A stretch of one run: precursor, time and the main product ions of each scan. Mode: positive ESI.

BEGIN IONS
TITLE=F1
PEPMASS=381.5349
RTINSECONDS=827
129.146 8
145.084 10
163.146 19
169.023 19
195.022 12
249.178 17
266.335 15
279.178 10
294.147 10
322.209 23
335.307 11
337.774 21
342.147 40
343.272 10
347.147 8
361.362 18
363.251 100
377.335 20
END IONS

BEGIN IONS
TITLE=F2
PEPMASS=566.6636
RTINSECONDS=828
341.283 76
342.300 19
359.305 4
360.419 3
385.758 7
386.271 9
387.248 100
387.749 40
388.239 56
388.721 14
389.202 6
415.197 7
489.209 4
507.204 5
509.215 3
510.295 3
548.522 11
549.437 4
END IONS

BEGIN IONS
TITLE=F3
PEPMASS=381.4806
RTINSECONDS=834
142.090 17
153.960 18
163.082 33
171.137 46
187.119 27
253.241 20
255.030 19
284.959 18
293.328 19
296.209 25
323.053 23
339.161 100
344.151 24
358.054 25
362.152 71
363.035 56
363.310 45
364.367 19
END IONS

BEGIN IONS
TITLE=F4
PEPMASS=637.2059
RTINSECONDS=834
321.201 41
322.211 6
337.122 36
338.068 7
339.230 100
340.300 11
395.231 4
437.398 4
496.522 4
521.315 4
557.241 4
603.247 12
606.484 4
617.513 9
618.366 11
619.425 35
620.404 14
635.450 11
END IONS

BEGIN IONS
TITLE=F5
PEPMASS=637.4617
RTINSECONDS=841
321.234 66
335.153 11
337.109 94
338.221 28
339.230 85
505.261 13
593.262 14
601.385 35
602.344 14
603.411 26
607.407 13
617.311 13
618.438 55
619.382 100
620.347 43
621.415 28
627.178 16
635.481 19
END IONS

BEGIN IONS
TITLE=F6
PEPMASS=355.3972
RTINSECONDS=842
161.205 62
165.101 44
189.049 100
201.104 41
213.136 39
227.074 78
243.245 59
245.089 45
256.248 58
259.146 53
268.885 60
281.150 41
285.145 47
295.113 55
309.268 50
335.926 47
336.267 42
337.194 67
END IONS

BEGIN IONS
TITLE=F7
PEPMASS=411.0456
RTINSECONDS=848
161.096 13
173.025 12
189.070 19
229.039 11
251.090 13
267.106 16
269.154 31
271.125 17
283.109 13
284.165 12
285.148 100
286.150 15
287.133 49
339.230 14
341.225 14
353.247 18
391.255 14
393.316 29
END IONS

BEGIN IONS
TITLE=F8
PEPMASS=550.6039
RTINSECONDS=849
264.245 61
265.265 19
280.257 10
282.268 7
294.255 50
295.139 10
296.291 100
297.280 25
298.285 15
299.244 6
300.264 13
423.234 8
491.245 5
530.465 10
531.385 10
532.510 20
533.386 10
548.508 5
END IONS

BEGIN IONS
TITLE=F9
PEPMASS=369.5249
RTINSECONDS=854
133.109 20
187.158 44
213.150 19
215.115 19
227.146 39
229.153 38
245.148 37
255.141 28
269.181 60
270.198 56
271.238 23
273.126 25
299.165 19
309.229 58
313.164 22
323.261 77
324.212 21
351.203 100
END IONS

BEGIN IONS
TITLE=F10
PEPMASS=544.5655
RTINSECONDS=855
160.114 6
161.056 50
162.040 7
178.048 23
203.015 6
204.089 9
206.021 6
208.004 13
217.148 12
230.014 17
247.190 10
248.021 100
249.170 21
265.251 43
292.239 6
485.424 6
525.318 8
528.329 9
END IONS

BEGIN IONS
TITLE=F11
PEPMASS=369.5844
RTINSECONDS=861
139.121 25
175.080 24
187.138 45
227.127 30
229.097 38
255.096 66
259.079 30
267.108 22
269.187 70
270.237 68
271.157 26
285.089 27
296.317 33
313.276 38
323.203 100
333.262 24
351.222 87
352.264 24
END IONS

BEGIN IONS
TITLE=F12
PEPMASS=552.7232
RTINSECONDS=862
282.276 12
283.313 3
296.286 100
297.293 21
300.232 16
300.345 2
301.220 4
516.548 3
534.535 10
535.531 2
536.359 2
END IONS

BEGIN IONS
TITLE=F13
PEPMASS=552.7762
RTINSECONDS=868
270.225 2
271.111 3
282.258 8
283.202 3
296.288 100
297.318 23
298.279 6
300.261 20
301.360 9
371.227 3
381.318 3
517.383 3
518.381 4
533.367 10
534.372 7
534.640 5
535.142 3
535.445 6
END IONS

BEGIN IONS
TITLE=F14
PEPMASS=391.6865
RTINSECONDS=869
149.010 85
150.032 7
167.006 21
171.093 6
195.062 5
199.104 6
237.117 5
261.007 6
263.200 7
265.056 6
267.122 11
268.127 100
269.111 19
279.070 38
281.137 7
289.127 10
307.169 5
373.270 6
END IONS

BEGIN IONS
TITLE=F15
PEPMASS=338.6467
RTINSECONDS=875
107.108 5
109.122 5
111.120 7
121.100 12
135.086 6
149.052 8
151.118 5
163.181 9
177.121 5
181.146 6
191.188 7
219.175 6
240.228 8
254.226 8
303.266 84
304.291 25
321.288 100
322.278 24
END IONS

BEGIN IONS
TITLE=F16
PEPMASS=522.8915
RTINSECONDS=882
178.959 2
237.084 3
252.192 3
271.267 13
279.116 3
293.272 3
296.246 5
298.350 100
299.306 17
322.173 2
326.365 2
352.154 2
421.303 2
441.003 2
489.330 2
493.212 2
503.417 2
505.268 4
END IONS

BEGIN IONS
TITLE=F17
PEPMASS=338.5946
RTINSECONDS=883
111.132 7
121.136 10
125.146 6
135.163 17
149.130 9
163.123 11
170.106 7
177.116 6
212.123 6
239.169 6
254.229 8
268.140 6
296.336 6
303.275 74
304.358 7
319.320 8
321.271 100
322.279 7
END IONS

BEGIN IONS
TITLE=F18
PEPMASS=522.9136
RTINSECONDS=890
251.147 11
268.314 9
270.304 77
271.260 10
283.080 9
296.359 17
298.341 100
299.313 10
461.338 13
474.324 10
477.319 10
491.254 10
503.326 27
504.469 13
505.213 21
505.398 39
506.355 21
507.187 11
END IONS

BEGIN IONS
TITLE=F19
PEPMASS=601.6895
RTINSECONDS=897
298.928 46
317.236 31
322.187 29
347.268 29
367.272 23
384.084 26
415.241 32
419.272 36
475.363 38
500.303 22
506.335 27
509.210 29
517.141 30
541.442 28
557.386 88
582.435 100
583.388 70
583.652 26
END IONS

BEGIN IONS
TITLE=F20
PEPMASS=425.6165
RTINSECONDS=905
227.247 40
229.174 44
238.022 40
239.022 52
245.242 34
247.113 79
265.178 59
271.244 35
285.253 57
297.178 40
311.176 92
339.179 58
367.304 38
381.185 46
389.270 100
407.153 64
407.391 93
408.233 76
END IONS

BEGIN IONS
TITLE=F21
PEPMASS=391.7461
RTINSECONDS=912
161.124 5
171.062 7
173.056 35
174.099 5
199.082 5
225.103 9
231.186 7
237.085 12
247.133 7
251.119 5
253.180 6
265.122 100
266.081 80
267.130 41
268.135 5
307.125 14
321.157 10
373.274 6
END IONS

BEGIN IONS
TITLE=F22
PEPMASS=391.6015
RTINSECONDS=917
148.974 20
171.109 8
173.067 44
213.116 9
223.139 10
225.041 13
237.090 9
247.125 7
251.150 11
265.128 100
266.104 97
267.106 32
268.101 13
279.084 13
307.179 13
321.147 13
372.252 18
373.267 17
END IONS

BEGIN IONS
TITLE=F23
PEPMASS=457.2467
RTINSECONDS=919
199.157 26
200.204 34
261.125 96
262.082 27
286.260 25
314.177 26
315.142 38
320.060 42
345.269 32
359.205 28
399.244 34
411.160 48
412.325 32
420.271 33
437.370 100
438.290 46
439.328 43
440.327 29
END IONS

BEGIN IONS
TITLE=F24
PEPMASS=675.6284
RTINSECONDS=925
310.835 28
336.090 100
350.178 44
389.122 54
419.142 31
420.153 21
463.270 23
515.402 16
541.323 56
542.280 18
549.254 48
563.216 48
564.306 17
597.306 18
639.514 38
645.269 23
657.435 20
658.369 22
END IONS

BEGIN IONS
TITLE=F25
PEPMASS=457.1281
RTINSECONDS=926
184.048 14
214.986 20
215.115 7
233.022 41
261.083 14
300.211 7
311.157 8
315.088 6
320.077 8
345.151 100
346.296 9
384.312 7
393.252 7
399.257 8
413.176 7
418.995 7
437.320 8
440.297 7
END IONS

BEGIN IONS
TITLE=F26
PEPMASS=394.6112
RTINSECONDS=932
134.084 100
135.051 10
252.298 2
282.174 9
322.258 27
323.254 44
324.219 8
END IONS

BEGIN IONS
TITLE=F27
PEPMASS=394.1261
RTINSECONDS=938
199.120 13
211.119 9
213.114 5
225.158 4
227.205 6
251.201 7
252.219 3
253.110 4
267.160 21
268.152 100
269.146 48
270.133 6
283.146 5
291.185 6
323.193 5
335.236 15
336.219 5
375.244 5
END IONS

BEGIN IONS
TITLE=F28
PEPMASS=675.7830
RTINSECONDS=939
218.147 4
220.866 6
263.045 15
264.218 4
285.074 6
336.141 18
391.277 5
403.085 8
419.135 73
420.185 18
497.386 12
505.459 5
541.300 100
542.301 35
543.311 11
545.241 8
563.223 16
628.491 6
END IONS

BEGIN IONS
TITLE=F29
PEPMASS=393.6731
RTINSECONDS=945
134.109 15
199.067 6
211.142 7
225.082 4
251.129 11
253.070 4
265.194 5
267.155 23
268.136 100
269.161 39
283.150 3
291.168 3
309.156 4
322.210 7
323.230 9
335.208 15
336.247 6
375.288 5
END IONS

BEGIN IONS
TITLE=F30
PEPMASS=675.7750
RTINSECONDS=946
218.037 26
336.111 100
337.132 24
350.182 41
419.155 49
420.105 16
449.271 12
463.163 35
463.341 13
517.388 21
541.289 65
549.273 51
563.281 99
564.283 42
616.483 17
632.447 11
639.218 11
657.449 14
END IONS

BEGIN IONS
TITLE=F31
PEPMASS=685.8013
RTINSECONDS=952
331.084 10
368.178 8
405.272 8
413.120 16
414.194 9
431.246 20
479.272 15
489.309 15
515.348 42
615.447 100
616.414 32
617.518 15
640.369 38
641.378 26
651.367 8
668.491 7
676.868 17
681.115 10
END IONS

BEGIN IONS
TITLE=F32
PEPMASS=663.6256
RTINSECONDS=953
336.146 8
449.281 2
495.278 29
496.274 13
549.304 8
550.271 4
551.293 92
552.279 41
553.304 6
607.334 100
608.316 22
609.330 2
END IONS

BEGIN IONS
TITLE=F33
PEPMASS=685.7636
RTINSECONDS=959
273.022 10
371.138 12
405.119 16
413.306 16
428.919 10
429.269 16
431.174 10
515.323 19
529.370 13
615.406 12
616.370 20
616.526 18
640.280 100
641.377 26
649.328 15
677.432 16
683.433 21
683.630 10
END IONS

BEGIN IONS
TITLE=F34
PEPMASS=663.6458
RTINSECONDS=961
218.081 5
336.169 34
337.128 5
338.284 2
354.194 2
449.222 16
450.245 5
489.301 8
490.355 3
491.379 3
495.263 26
496.246 21
549.303 55
550.344 11
551.294 89
552.296 31
607.341 100
608.342 21
END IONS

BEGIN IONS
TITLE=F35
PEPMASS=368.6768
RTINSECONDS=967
124.897 10
196.115 7
203.077 5
213.054 5
227.022 4
229.136 9
237.178 4
267.178 7
298.766 5
310.175 8
311.142 11
312.306 100
313.169 7
323.136 4
324.330 11
349.167 12
350.904 4
351.210 6
END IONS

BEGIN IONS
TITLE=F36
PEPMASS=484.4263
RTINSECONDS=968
142.104 38
174.121 100
175.115 8
176.206 5
283.084 11
284.048 9
284.225 4
311.328 51
312.286 13
313.094 4
328.928 4
344.219 7
356.058 5
384.295 24
439.287 4
465.239 14
466.237 10
467.266 8
END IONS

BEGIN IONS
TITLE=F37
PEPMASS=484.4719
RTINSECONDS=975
174.101 63
202.132 34
257.197 11
258.104 26
283.160 100
284.134 25
311.363 42
356.293 18
384.260 24
385.360 14
428.400 11
439.355 18
464.378 12
465.083 37
465.424 36
466.146 25
467.316 27
482.429 21
END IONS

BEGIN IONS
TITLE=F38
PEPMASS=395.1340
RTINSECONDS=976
134.117 83
177.211 14
215.163 18
249.145 15
251.095 32
253.161 14
267.108 33
268.135 91
269.187 100
271.145 16
282.199 35
311.313 19
322.306 32
323.247 65
335.260 32
349.239 19
375.244 24
377.268 69
END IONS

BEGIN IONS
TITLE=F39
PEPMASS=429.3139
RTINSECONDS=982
149.087 7
163.045 23
165.080 100
166.015 10
177.098 8
187.073 8
189.130 7
191.100 7
201.110 7
205.074 25
206.123 7
219.072 7
261.151 9
311.322 11
359.276 8
401.359 28
409.177 7
411.311 17
END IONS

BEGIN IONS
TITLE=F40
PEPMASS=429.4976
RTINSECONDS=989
165.040 96
175.051 24
203.183 19
205.087 28
261.079 93
295.034 18
309.159 37
311.307 100
352.178 17
360.201 28
362.758 19
387.318 20
401.230 22
409.304 20
410.228 33
410.505 17
411.152 46
412.283 23
END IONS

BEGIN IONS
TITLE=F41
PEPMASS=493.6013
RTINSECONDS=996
261.188 4
269.101 14
279.184 2
381.260 100
382.216 24
383.174 3
475.102 2
475.432 4
END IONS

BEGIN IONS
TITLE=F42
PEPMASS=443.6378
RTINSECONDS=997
161.055 6
177.128 7
261.072 100
262.058 6
306.784 7
308.729 13
342.116 9
346.225 6
370.211 6
385.342 16
386.324 10
397.710 6
398.327 9
403.024 9
415.171 7
422.662 6
425.305 6
435.187 6
END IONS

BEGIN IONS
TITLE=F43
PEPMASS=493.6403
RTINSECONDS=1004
181.055 6
243.219 30
261.192 50
262.208 11
269.096 18
279.212 34
313.220 5
380.103 5
381.249 100
382.255 21
386.409 5
447.321 5
462.420 5
474.465 5
474.974 16
475.408 92
476.428 21
477.445 8
END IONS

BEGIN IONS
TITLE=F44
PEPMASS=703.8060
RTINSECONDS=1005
232.119 4
243.071 9
263.120 17
350.125 6
368.279 5
419.150 46
420.168 11
421.336 5
423.272 5
431.365 7
502.337 5
569.377 100
570.184 21
570.466 13
589.397 6
660.459 5
666.449 6
675.648 8
END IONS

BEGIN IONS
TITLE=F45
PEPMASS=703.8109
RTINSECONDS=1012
263.089 19
350.168 25
419.147 76
420.180 21
503.295 24
530.835 25
551.304 28
569.328 100
570.267 28
577.226 29
579.597 41
593.865 20
639.604 20
642.071 28
659.482 29
660.303 18
684.484 24
685.369 19
END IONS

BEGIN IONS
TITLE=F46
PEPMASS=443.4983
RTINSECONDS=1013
261.069 100
262.048 16
273.201 6
275.024 11
306.099 10
306.767 5
308.758 11
315.162 6
360.173 6
373.221 11
374.172 6
386.180 8
397.155 8
401.178 7
424.344 8
425.285 12
426.345 11
427.200 13
END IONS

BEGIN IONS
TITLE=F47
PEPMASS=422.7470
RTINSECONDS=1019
134.110 14
148.091 12
195.045 8
239.038 4
296.228 8
322.189 6
323.231 3
336.262 100
337.228 33
350.285 14
351.199 7
352.244 2
364.334 5
365.277 3
376.759 2
377.152 4
378.349 4
END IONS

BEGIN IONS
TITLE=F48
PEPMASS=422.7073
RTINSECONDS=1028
132.962 3
134.064 11
148.095 12
195.087 15
239.113 5
322.216 13
323.265 4
336.252 100
337.231 28
338.225 7
350.290 11
351.232 8
364.244 4
365.268 3
377.206 13
378.290 4
405.162 2
406.328 3
END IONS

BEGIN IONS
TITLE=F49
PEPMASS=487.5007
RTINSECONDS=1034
176.983 11
187.068 13
260.196 9
305.095 100
315.119 13
345.242 10
355.209 11
376.242 11
428.328 13
438.409 12
441.143 16
443.288 17
444.984 12
446.358 12
466.270 12
468.302 14
471.365 16
485.324 10
END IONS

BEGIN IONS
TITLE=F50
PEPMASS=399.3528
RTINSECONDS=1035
147.052 30
199.015 28
217.057 100
240.082 40
253.111 29
258.237 47
301.139 43
314.172 33
327.340 87
328.259 29
329.169 41
380.343 61
381.280 31
382.290 52
383.342 38
384.352 26
392.995 25
397.277 38
END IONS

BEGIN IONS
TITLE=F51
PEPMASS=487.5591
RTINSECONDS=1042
205.121 6
243.178 6
284.206 5
305.099 100
307.097 10
311.288 6
413.179 5
414.225 5
429.184 8
441.329 9
442.167 6
443.221 13
445.226 6
447.366 6
469.396 5
470.322 5
471.341 22
485.358 8
END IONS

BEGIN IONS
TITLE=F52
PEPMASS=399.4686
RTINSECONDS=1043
131.101 24
169.022 23
217.059 95
247.776 22
256.241 21
296.280 21
314.213 34
323.392 31
327.201 29
339.167 22
340.366 36
341.368 100
353.245 29
380.323 29
381.254 30
383.303 43
384.253 26
397.486 26
END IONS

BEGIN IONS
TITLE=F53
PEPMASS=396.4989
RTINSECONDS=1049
130.147 73
134.043 8
142.903 4
152.084 3
213.105 2
256.222 2
269.176 3
284.228 5
285.236 3
311.116 4
323.212 3
340.323 100
341.309 18
341.377 3
342.372 3
377.249 7
379.268 2
394.286 2
END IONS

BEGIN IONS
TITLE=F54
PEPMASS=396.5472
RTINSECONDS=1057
130.162 100
131.146 11
134.092 30
135.036 9
142.902 19
243.177 13
251.142 11
269.155 11
293.156 13
311.179 51
323.240 17
327.044 22
340.354 72
349.227 27
350.147 17
377.288 24
378.312 14
394.406 25
END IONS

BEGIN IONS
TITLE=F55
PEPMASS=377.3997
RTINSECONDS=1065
157.090 15
171.052 10
183.081 10
185.080 12
195.059 16
197.145 15
199.116 16
211.107 11
237.119 10
251.151 53
253.167 35
283.210 25
293.181 100
294.139 17
297.175 15
307.198 31
308.824 14
311.198 10
END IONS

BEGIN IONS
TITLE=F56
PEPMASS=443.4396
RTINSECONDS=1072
158.876 23
261.101 62
262.091 17
300.772 32
306.836 100
313.047 20
315.131 40
328.173 18
374.849 38
385.198 24
386.147 19
407.773 23
408.250 36
421.110 30
422.146 18
422.793 25
423.370 21
441.269 20
END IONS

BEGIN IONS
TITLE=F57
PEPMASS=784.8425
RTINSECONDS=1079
449.347 48
482.147 47
489.421 57
501.354 41
505.465 56
527.438 52
529.421 46
599.479 45
613.362 100
732.884 74
747.804 47
753.802 63
758.833 59
759.901 50
767.319 51
772.304 83
773.993 58
775.664 42
END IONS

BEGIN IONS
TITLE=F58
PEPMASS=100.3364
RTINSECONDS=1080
100.378 100
END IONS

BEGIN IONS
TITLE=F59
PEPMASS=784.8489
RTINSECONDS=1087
502.355 45
503.346 48
504.357 33
527.331 27
599.498 100
600.415 76
687.712 27
722.423 54
739.129 42
740.435 29
754.119 31
760.847 30
762.703 40
764.576 49
765.016 36
767.451 30
779.213 36
779.838 42
END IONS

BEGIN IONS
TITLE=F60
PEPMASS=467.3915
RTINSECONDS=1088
239.005 26
283.115 46
299.210 35
300.216 26
326.182 38
333.103 33
334.080 30
335.106 48
336.086 26
337.117 100
337.755 29
355.079 28
417.242 36
425.738 31
432.277 28
439.283 27
445.712 37
448.331 31
END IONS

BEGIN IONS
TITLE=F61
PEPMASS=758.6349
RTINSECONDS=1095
339.184 50
501.370 55
502.276 72
573.384 100
646.243 78
660.511 74
664.422 75
665.360 51
710.493 98
711.383 91
712.642 65
721.486 55
738.498 55
739.120 58
739.413 77
739.785 57
740.516 71
745.367 71
END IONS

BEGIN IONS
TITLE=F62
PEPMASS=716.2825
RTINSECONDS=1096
573.618 3
575.514 100
576.483 36
599.490 2
601.415 2
616.554 2
617.481 9
618.415 2
619.449 12
649.384 2
668.447 4
669.322 2
673.639 3
696.429 3
696.641 3
697.435 2
697.758 6
698.234 2
END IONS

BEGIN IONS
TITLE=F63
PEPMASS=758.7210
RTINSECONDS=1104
497.287 38
573.301 61
574.237 37
607.427 38
613.095 43
660.621 74
664.272 89
669.085 37
699.409 47
703.242 48
710.851 65
712.018 100
712.778 37
733.049 53
736.426 37
738.740 65
739.340 46
740.464 49
END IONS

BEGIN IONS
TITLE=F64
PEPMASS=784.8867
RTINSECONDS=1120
593.914 54
612.525 50
615.303 49
684.417 63
685.464 64
687.648 81
702.956 76
724.502 89
728.522 96
733.047 50
737.952 100
738.493 62
739.538 50
751.941 99
761.479 69
766.245 75
767.699 59
781.702 53
END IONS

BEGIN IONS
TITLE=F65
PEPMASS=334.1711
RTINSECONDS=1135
159.893 52
212.011 45
236.003 45
237.971 65
253.891 54
276.028 49
278.158 46
283.032 54
302.975 46
305.063 49
306.882 43
309.776 51
312.074 60
314.165 81
315.035 56
316.098 100
327.994 94
329.072 47
END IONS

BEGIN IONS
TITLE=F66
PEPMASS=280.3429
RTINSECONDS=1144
148.043 3
153.037 10
154.068 3
180.016 100
181.031 8
182.037 13
205.045 4
230.069 5
248.059 2
249.054 3
252.101 5
262.095 3
END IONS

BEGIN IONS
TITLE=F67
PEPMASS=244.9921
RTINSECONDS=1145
120.099 100
131.031 28
161.201 12
170.968 19
172.961 38
174.027 13
175.053 12
187.076 35
200.960 38
201.126 25
207.147 17
215.057 82
216.078 50
217.134 100
225.016 70
226.178 22
227.038 16
243.150 12
END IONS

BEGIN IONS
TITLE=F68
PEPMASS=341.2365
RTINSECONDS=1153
109.126 58
111.060 83
119.118 43
123.034 67
137.113 85
149.177 52
154.988 43
177.113 50
217.149 100
231.239 52
243.106 50
247.147 58
265.298 81
267.048 68
285.207 86
297.087 53
321.860 67
324.262 86
END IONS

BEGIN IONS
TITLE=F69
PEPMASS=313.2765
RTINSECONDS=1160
109.080 99
117.071 44
123.110 36
137.069 39
219.169 48
235.024 31
237.235 39
239.098 59
257.034 34
257.244 100
257.803 36
258.218 32
267.743 40
290.834 30
293.763 46
294.210 32
295.188 42
296.274 57
END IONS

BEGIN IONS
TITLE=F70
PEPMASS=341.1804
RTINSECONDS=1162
123.163 23
137.093 36
149.046 23
151.144 22
154.010 23
177.133 20
191.115 21
228.898 30
234.959 21
265.194 100
267.072 25
285.305 45
295.042 23
295.341 22
300.209 32
322.309 37
330.213 20
338.366 21
END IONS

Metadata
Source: Fungi
Instrument: amaZon X
Preparation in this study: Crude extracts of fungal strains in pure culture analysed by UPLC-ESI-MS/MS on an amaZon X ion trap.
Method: UPLC-ESI-MS/MS, amaZon X
Material: crude extract of pure fungal culture
Setting: root endosphere isolate
Study: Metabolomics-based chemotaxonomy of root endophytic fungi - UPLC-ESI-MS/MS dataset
